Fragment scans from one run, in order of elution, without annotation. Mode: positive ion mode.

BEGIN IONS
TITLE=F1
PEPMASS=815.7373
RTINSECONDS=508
125.0005 101
184.0734 999
184.8517 54
184.9626 67
185.0690 81
185.1695 58
635.6413 100
653.6565 51
797.6856 584
813.0797 151
END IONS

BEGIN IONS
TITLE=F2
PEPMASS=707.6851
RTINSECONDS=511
59.0627 138
184.0719 76
185.0750 19
409.3365 18
410.3261 17
436.3556 19
574.4926 52
631.6226 45
705.4056 19
707.6799 999
END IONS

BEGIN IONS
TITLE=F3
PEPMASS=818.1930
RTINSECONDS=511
124.9998 40
184.0730 999
185.0759 267
186.0770 97
637.6556 47
655.6660 58
END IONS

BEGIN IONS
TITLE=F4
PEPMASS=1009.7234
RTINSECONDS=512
184.0729 135
815.6934 999
1009.7206 230
END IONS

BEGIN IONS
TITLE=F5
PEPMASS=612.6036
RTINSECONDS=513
264.2675 730
310.3062 152
311.3151 371
313.2746 290
329.3239 244
339.2897 330
577.5131 522
595.5686 240
595.5941 401
612.5999 999
END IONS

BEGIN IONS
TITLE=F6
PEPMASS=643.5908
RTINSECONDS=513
339.2918 51
340.2916 82
341.2925 82
342.3061 159
343.3111 116
344.3071 56
606.5533 63
607.5555 75
608.5554 999
643.5947 280
END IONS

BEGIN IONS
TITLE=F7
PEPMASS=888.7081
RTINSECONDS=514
184.0733 102
703.6531 406
830.6595 999
END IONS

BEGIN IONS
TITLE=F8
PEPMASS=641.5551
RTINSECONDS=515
339.2890 92
340.2916 108
341.3041 97
342.3077 111
606.5496 999
END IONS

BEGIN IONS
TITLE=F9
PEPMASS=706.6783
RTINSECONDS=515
263.2351 62
407.3136 485
409.3296 994
435.3456 875
573.4858 999
601.5141 508
689.5674 175
706.6744 79
END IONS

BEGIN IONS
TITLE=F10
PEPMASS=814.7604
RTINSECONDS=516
184.0731 62
284.2939 77
368.3876 50
616.6343 56
634.6424 490
652.6529 999
796.6901 92
END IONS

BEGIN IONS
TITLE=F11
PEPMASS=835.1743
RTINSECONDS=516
184.0735 34
547.4720 24
616.6341 27
632.6351 27
634.6432 95
652.6569 44
799.6783 34
805.6296 28
817.7101 36
835.1705 999
END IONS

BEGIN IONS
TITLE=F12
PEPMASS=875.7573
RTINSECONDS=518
184.0732 107
678.6606 46
689.6389 93
690.6434 999
817.7074 623
840.7114 204
858.7237 124
END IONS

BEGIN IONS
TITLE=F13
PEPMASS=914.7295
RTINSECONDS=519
184.0737 94
653.6586 75
809.7013 97
815.7025 160
827.7062 49
838.7046 42
856.6721 999
END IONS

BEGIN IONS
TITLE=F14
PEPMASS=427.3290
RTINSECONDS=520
118.9209 42
136.9285 27
162.9458 263
184.0784 31
203.1761 44
264.2633 159
292.2982 39
406.3373 62
418.3225 330
427.3273 999
END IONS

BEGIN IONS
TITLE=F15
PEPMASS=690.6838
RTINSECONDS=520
59.0629 160
203.1837 81
269.2232 105
287.2354 159
361.2725 183
369.3351 999
575.5026 89
655.5679 211
673.5699 399
673.5986 100
END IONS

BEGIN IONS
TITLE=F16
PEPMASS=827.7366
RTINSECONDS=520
264.2682 137
265.2715 85
629.6382 130
646.6452 72
647.6479 421
665.6590 61
809.6984 999
END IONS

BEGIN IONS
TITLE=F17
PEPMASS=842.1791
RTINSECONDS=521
184.0733 999
780.6147 168
815.6875 103
816.6948 206
817.7039 500
824.6885 93
837.6796 193
838.6748 286
839.6887 861
842.1771 317
END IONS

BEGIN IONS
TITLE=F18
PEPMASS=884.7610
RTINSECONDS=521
339.2906 63
423.3828 93
646.6472 57
687.6268 182
705.6331 68
808.6984 139
826.7038 47
849.6924 50
866.7291 96
884.7531 999
END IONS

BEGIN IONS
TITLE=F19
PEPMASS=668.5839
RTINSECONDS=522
369.2980 158
395.3144 414
397.3286 226
409.3269 70
423.3466 69
549.4826 366
563.4982 117
577.5128 87
650.6372 203
668.5782 999
END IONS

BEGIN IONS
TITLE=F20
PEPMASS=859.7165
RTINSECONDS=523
659.6456 75
660.6558 89
661.6555 190
662.6113 185
677.6577 63
678.6663 101
679.6663 218
680.6262 45
841.7175 999
859.7146 790
END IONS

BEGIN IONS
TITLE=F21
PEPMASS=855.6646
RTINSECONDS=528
184.0730 213
683.5966 96
714.6432 128
807.5874 110
840.6939 42
844.6757 999
845.6844 48
855.6752 742
END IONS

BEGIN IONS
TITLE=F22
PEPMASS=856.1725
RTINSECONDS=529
184.0736 309
658.6495 183
676.6565 172
683.5958 92
684.5979 74
807.5894 172
838.7052 529
844.6728 999
845.6769 990
856.1712 477
END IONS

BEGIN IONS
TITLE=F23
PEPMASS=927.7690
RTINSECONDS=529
59.0632 35
642.6552 29
660.6691 77
666.6714 38
822.7111 184
840.7261 97
867.6628 103
869.6711 88
924.7888 33
927.7662 999
END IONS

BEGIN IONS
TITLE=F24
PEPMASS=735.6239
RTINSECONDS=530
59.0629 242
184.0728 889
185.0763 118
282.2781 917
339.2900 999
341.3042 347
607.5622 341
618.6037 61
718.5339 784
718.5935 116
END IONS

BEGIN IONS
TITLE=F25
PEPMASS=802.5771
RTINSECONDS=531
184.0730 399
341.3046 220
359.3149 303
427.2511 417
483.3846 78
622.6075 88
640.6226 141
661.6081 999
687.6257 156
784.6576 81
END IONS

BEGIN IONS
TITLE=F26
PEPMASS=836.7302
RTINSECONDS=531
519.4387 62
521.4528 75
545.4528 145
547.4687 999
549.4835 130
573.4852 101
575.4993 115
801.6904 420
819.6988 158
836.7191 619
END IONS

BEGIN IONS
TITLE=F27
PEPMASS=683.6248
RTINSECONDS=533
59.0630 306
383.3143 375
384.3176 461
409.3301 643
410.3330 984
411.3445 143
412.3482 189
550.4882 454
577.5150 107
578.5189 999
END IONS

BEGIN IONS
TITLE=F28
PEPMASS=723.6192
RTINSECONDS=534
59.0626 135
323.2247 772
341.2378 85
379.2490 97
397.2725 45
663.5175 999
706.4954 145
723.6152 546
END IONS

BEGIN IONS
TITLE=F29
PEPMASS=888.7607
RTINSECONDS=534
571.4700 54
573.4838 273
575.4965 74
599.4993 223
601.5168 43
617.5032 45
703.6557 131
853.7211 999
871.7342 94
888.7549 580
END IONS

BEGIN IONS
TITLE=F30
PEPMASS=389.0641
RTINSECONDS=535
116.9682 283
134.9783 41
195.0357 999
371.0536 176
389.0632 58
END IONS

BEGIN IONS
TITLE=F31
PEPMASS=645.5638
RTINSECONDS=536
342.3074 102
343.3102 116
344.3127 58
608.5657 93
609.5696 102
610.5706 999
END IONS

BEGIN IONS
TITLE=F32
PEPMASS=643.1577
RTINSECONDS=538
267.2673 40
341.3032 632
342.3076 206
607.5599 969
608.5645 999
END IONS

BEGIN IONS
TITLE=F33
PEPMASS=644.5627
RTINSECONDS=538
341.3042 118
342.3077 215
343.3107 147
607.5639 75
608.5666 106
609.5672 999
627.5800 40
END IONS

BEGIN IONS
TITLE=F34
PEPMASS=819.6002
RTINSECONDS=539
116.9677 48
184.0727 146
195.0354 999
END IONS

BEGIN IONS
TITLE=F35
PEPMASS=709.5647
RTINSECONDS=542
409.3312 771
410.3336 999
411.3464 216
412.3490 297
435.3466 207
436.3497 326
438.3652 137
576.5056 622
603.5334 130
604.5356 983
END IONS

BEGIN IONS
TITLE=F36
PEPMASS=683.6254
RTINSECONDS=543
59.0635 371
383.3145 49
384.3175 38
409.3298 66
410.3367 97
550.4879 17
577.5283 21
578.5199 124
681.4395 23
683.6210 999
END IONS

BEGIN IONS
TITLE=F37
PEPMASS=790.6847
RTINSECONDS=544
184.0739 274
185.0765 46
605.5475 999
675.6260 72
END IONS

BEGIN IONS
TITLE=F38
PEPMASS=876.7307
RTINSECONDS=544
559.4688 89
575.5027 153
587.5001 117
605.4730 81
689.6398 96
690.6439 130
691.6478 801
818.6643 84
841.7219 568
876.7321 999
END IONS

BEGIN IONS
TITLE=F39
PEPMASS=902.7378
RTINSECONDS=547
184.0727 95
717.6698 103
844.6749 999
867.7400 248
902.7506 673
END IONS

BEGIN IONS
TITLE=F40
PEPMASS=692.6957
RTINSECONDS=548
59.0629 152
395.3441 37
577.5159 678
587.5540 61
675.4931 57
692.6970 999
END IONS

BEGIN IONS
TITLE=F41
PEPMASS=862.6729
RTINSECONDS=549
547.4695 308
563.4649 601
573.4836 559
575.5013 834
577.5125 371
589.4813 567
591.4952 999
601.5182 409
827.7089 715
845.7121 339
END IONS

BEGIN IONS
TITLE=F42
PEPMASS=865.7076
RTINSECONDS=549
547.4680 175
548.4739 304
549.4860 79
550.4848 129
573.4866 93
574.4884 207
575.5010 463
576.5049 999
830.7260 533
848.7345 243
END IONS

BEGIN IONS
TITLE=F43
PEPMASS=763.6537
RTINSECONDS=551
59.0626 293
184.0729 999
185.0759 194
186.0773 128
310.3080 713
339.2873 899
575.4777 147
578.5205 232
648.5851 172
746.5716 779
END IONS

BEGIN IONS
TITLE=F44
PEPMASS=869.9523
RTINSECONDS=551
184.0733 654
686.6094 110
689.7012 92
807.5838 102
810.6083 304
844.6714 815
845.6766 287
851.7550 206
866.6549 999
867.6613 346
END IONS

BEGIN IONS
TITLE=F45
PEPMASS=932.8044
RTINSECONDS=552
184.0739 69
873.7112 121
874.7147 999
END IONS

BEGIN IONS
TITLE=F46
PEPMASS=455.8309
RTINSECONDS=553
321.2094 999
339.2175 83
407.3184 165
455.8326 304
END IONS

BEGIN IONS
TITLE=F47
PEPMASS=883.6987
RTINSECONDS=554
184.0732 115
711.6202 83
835.6107 137
872.7049 999
873.7103 42
883.6974 216
END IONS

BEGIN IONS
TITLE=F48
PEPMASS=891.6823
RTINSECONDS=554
573.4849 164
574.4874 312
575.4998 145
576.5033 273
600.5045 76
601.5129 159
602.5193 375
856.7427 979
874.7480 171
891.6840 999
END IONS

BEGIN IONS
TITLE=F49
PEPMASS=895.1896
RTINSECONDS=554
146.9818 115
689.6383 249
690.6461 89
711.6199 744
712.6237 291
835.6128 999
836.6157 535
872.7081 45
873.7104 51
895.1901 385
END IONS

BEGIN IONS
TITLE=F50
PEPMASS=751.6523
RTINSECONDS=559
59.0626 152
351.2589 40
437.3630 24
463.3916 18
480.4094 27
579.5270 20
580.5262 25
603.5312 25
691.5532 89
751.6497 999
END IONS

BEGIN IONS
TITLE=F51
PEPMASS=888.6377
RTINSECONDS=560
573.4854 169
575.5021 595
589.4808 999
591.4965 581
601.5171 339
603.5336 44
615.4949 220
617.5126 765
703.6603 97
871.7336 445
END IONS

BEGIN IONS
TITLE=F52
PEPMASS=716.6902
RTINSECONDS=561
59.0631 345
339.2831 22
575.5422 15
716.6891 999
END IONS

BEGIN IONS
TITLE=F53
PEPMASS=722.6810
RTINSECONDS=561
339.2894 521
423.3828 632
687.6267 999
705.6357 115
END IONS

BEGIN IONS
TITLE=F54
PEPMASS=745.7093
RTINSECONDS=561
88.0763 276
184.0728 121
463.3763 38
575.5182 25
603.5360 43
604.5340 385
604.5643 115
630.5592 75
741.5853 110
745.7004 999
END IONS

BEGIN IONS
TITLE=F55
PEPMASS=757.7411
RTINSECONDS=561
83.0868 24
100.1128 271
184.0731 20
264.2700 22
337.2317 31
559.5640 24
675.5856 216
697.5753 82
739.6317 41
757.7400 999
END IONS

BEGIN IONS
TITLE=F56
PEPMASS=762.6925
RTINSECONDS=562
463.3770 442
465.3926 544
489.3925 194
491.4073 999
519.4391 291
547.4704 551
573.4866 310
575.5012 511
601.5169 258
745.6262 136
END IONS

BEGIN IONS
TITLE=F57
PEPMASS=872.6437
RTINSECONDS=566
125.0003 77
184.0733 999
184.9633 63
608.4618 84
687.6251 56
869.9075 289
END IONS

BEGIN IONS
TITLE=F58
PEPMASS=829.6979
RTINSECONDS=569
59.0635 117
184.0737 44
264.2707 13
631.6179 29
649.6346 30
688.6231 8
793.6198 9
811.6849 105
812.6909 9
829.6999 999
END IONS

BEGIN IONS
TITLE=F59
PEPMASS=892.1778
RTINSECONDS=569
575.4980 546
576.5044 132
577.5183 200
591.4891 121
592.4980 185
601.5143 247
603.5314 332
857.7557 317
875.7647 89
892.1807 999
END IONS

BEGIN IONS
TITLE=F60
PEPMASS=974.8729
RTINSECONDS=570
100.1137 37
184.0715 17
253.0885 11
690.6383 8
873.7165 9
875.7158 27
887.7313 16
894.6878 17
930.6530 10
974.8633 999
END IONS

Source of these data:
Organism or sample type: Mus musculus
Time: 36 weeks of age
Genotype: db/+ heterozygote
Method: QTOF positive mode
Strain: BL6 (C57BL/6J)
Material: sciatic nerve
Treatment: control diet
Data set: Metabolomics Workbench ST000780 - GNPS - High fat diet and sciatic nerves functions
